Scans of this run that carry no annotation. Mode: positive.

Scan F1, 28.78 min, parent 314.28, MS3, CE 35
strong (>30%): 201.106 243.183
medium (5-30%): 229.258 304.847 296.012 213.325
weak (<5%): 283.924 224.816 215.076 194.170 296.636 268.046 132.142 184.976

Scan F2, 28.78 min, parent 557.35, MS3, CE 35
strong (>30%): 452.269 460.301 539.315 345.210
medium (5-30%): 470.307 323.262 328.284 355.289 424.342 226.159 241.136 240.103 258.174 442.328 305.251 212.113 363.181
weak (<5%): 443.274 540.313 327.233 495.295 346.263 213.144 488.311 373.260 425.178 230.149 521.374 511.156 277.263 217.037 435.458 195.060 236.336

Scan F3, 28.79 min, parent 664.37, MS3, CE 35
strong (>30%): 565.393 636.396 452.276
medium (5-30%): 646.595 406.182 323.419 488.397 508.446 533.572 222.831 470.104 355.270 537.477 480.461 353.111
weak (<5%): 619.364 548.130 551.542 529.564 434.574

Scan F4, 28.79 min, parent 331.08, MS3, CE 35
strong (>30%): 313.194 303.174
medium (5-30%): 145.012 260.140 244.089 158.896 285.056 286.053 295.183 215.893
weak (<5%): 242.062 116.976 203.104 226.003 197.913 258.633 288.254 144.177 131.155 113.103 268.076 216.890 140.988 186.778 224.106 223.262

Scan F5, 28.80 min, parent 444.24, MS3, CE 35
strong (>30%): 426.288 398.232
medium (5-30%): 313.069 416.314 408.295 380.190 300.250 242.120 359.168 355.097 316.225 217.093 427.287 399.203
weak (<5%): 331.191 260.294 271.913 381.005 315.049 329.274 282.117 342.366 185.121 338.986 345.306 147.021 203.233 301.052 177.895 363.050 436.312 212.026 409.217 294.990 157.108 226.695

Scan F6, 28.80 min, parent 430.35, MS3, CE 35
strong (>30%): 211.140 228.139 412.364
medium (5-30%): 203.122 343.287 325.296 137.860 151.893 368.317 169.075
weak (<5%): 186.097 246.299 193.966 413.204 282.209 351.352 168.031 333.286 229.448

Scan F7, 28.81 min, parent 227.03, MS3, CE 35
strong (>30%): 199.130

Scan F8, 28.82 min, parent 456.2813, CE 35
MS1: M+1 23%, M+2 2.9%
strong (>30%): 244.120
weak (<5%): 227.132 147.016 230.185

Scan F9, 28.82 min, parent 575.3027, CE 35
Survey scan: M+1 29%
strong (>30%): 557.296 443.234 349.223
medium (5-30%): 331.161 558.262 425.216 216.934 342.306 313.182 227.123 234.049 540.291
weak (<5%): 415.231 462.283 539.280 330.077 312.166 444.267 314.178 258.062 332.143 199.084 397.336 398.319 269.312 285.035 426.413 472.354 189.057

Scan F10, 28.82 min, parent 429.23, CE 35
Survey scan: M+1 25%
strong (>30%): 245.092
medium (5-30%): 401.885 417.901
weak (<5%): 354.200 419.654

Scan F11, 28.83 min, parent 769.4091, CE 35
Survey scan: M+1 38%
strong (>30%): 557.333
weak (<5%): 664.462 751.506

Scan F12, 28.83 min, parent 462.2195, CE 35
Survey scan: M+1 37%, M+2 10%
strong (>30%): 331.095 444.264
medium (5-30%): 443.444 426.212 313.105 453.048 158.969 303.121 260.061 249.085 318.170 315.180 416.335
weak (<5%): 187.111 203.199 445.298 408.248 227.026 314.186 235.059 349.062 286.183 398.360 217.189 418.914 244.130 356.966 284.968 297.980 329.401 437.339 227.994

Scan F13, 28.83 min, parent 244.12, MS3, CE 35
strong (>30%): 146.938 227.094
medium (5-30%): 130.026 226.174
weak (<5%): 198.157 129.101 115.878

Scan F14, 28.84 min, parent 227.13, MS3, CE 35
strong (>30%): 69.994 209.134 199.129

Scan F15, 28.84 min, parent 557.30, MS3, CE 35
strong (>30%): 331.115
medium (5-30%): 539.427 540.361 444.265 285.140 425.163
weak (<5%): 313.147 314.157 258.188 443.343 244.087 538.468 522.386 226.904 426.081 427.333 472.257 532.383 199.239 454.427 529.246 494.330 217.065

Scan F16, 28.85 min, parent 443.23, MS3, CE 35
strong (>30%): 217.082 330.223 425.293
medium (5-30%): 227.067 342.233 415.170 198.996 171.114
weak (<5%): 312.201 397.244 340.425 398.294 214.896 399.215 129.935 381.262 200.189 333.463 258.142

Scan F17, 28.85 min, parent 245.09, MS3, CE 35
strong (>30%): 227.148 148.005
medium (5-30%): 199.087 69.928
weak (<5%): 129.936 115.916

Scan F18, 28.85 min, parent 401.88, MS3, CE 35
strong (>30%): 344.340 393.289
medium (5-30%): 335.211 335.849
weak (<5%): 356.572 214.713 225.885 133.121 184.001 394.304

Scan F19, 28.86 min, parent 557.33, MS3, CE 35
strong (>30%): 452.402 460.335 539.343 345.220
medium (5-30%): 470.353 323.288 355.291 328.204 305.310 226.094 258.036 241.135 424.338 442.320 240.107 443.378 194.991 540.415 327.290
weak (<5%): 363.359 346.264 209.121 212.109 341.154 488.554 199.126 310.294 373.226 389.317 495.423 511.172 471.484 338.293 521.447 435.388 469.677

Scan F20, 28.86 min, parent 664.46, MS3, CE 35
strong (>30%): 565.462 452.335 636.390 646.190
medium (5-30%): 549.458 434.421 521.704 637.054 647.764
weak (<5%): 408.187 323.320 237.372 301.719 365.056

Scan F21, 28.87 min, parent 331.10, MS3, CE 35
strong (>30%): 313.209 303.096
medium (5-30%): 260.137 145.002 159.003 242.111 285.058 286.189 244.065
weak (<5%): 228.179 186.846 296.061 295.147 268.214 184.981 278.264 314.251 224.077 117.003 216.152 256.091

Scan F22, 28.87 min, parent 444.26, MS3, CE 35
strong (>30%): 426.206 398.341
medium (5-30%): 408.167 313.132 354.996 416.217 380.083 241.981 300.041 427.416 409.243
weak (<5%): 331.169 399.163 339.151 359.056 316.268 201.081 260.193 381.181 295.051 217.088 203.256 351.489 356.791 385.401 258.298 219.155 254.150 282.164 345.296 336.700 250.241 213.171 298.069 231.143 270.131

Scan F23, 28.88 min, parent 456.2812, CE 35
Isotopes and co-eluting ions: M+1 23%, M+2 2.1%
strong (>30%): 244.106
weak (<5%): 227.107 147.059

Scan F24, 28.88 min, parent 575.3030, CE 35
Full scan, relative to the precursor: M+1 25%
strong (>30%): 557.302 443.253 349.229 331.216
medium (5-30%): 558.234 342.259 425.251 217.127 540.269 234.241
weak (<5%): 313.182 330.028 539.317 415.280 227.024 462.214 444.118 445.222 228.961 332.111 565.353 398.334 199.220 429.351 397.192 399.182 469.930 314.146 312.162 270.162 241.844

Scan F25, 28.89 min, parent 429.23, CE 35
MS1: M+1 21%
strong (>30%): 245.195
medium (5-30%): 401.782 417.901
weak (<5%): 354.150 412.253 411.244 242.159

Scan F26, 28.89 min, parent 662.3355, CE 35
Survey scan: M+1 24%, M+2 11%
strong (>30%): 644.303 436.234 557.234 418.221 645.376 443.222
medium (5-30%): 539.272 419.301 626.301 627.380 400.142 549.352 425.270 331.252 540.242 522.254 313.193 330.349 401.279 609.381 494.191
weak (<5%): 529.392 444.249 312.104 532.358 303.214 227.208 321.146 415.215 512.362 513.479 653.143 514.337 203.087 219.948 397.266

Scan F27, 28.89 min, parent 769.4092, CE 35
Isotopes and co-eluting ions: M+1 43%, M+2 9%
strong (>30%): 557.372
weak (<5%): 664.449

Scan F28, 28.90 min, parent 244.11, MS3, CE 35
strong (>30%): 146.958 227.077
medium (5-30%): 130.059 226.015
weak (<5%): 129.130 198.068 101.060

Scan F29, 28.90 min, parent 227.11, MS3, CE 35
strong (>30%): 199.153 69.922 167.458
medium (5-30%): 209.252 97.408 206.060 115.877

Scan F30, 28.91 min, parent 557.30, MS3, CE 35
strong (>30%): 331.176
medium (5-30%): 540.250 539.300 444.290 226.296 285.245
weak (<5%): 313.045 244.127 199.087 454.287 522.420 314.251 342.275 241.860 425.216 427.256 426.202 494.126 258.306 443.384 440.162 521.429 283.960 295.343

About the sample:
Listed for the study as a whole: food metagenome, blank sample
MS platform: LTQ-FT (Thermo Fisher Scientific)
Sample: food: Natto; organism: food metagenome
Study: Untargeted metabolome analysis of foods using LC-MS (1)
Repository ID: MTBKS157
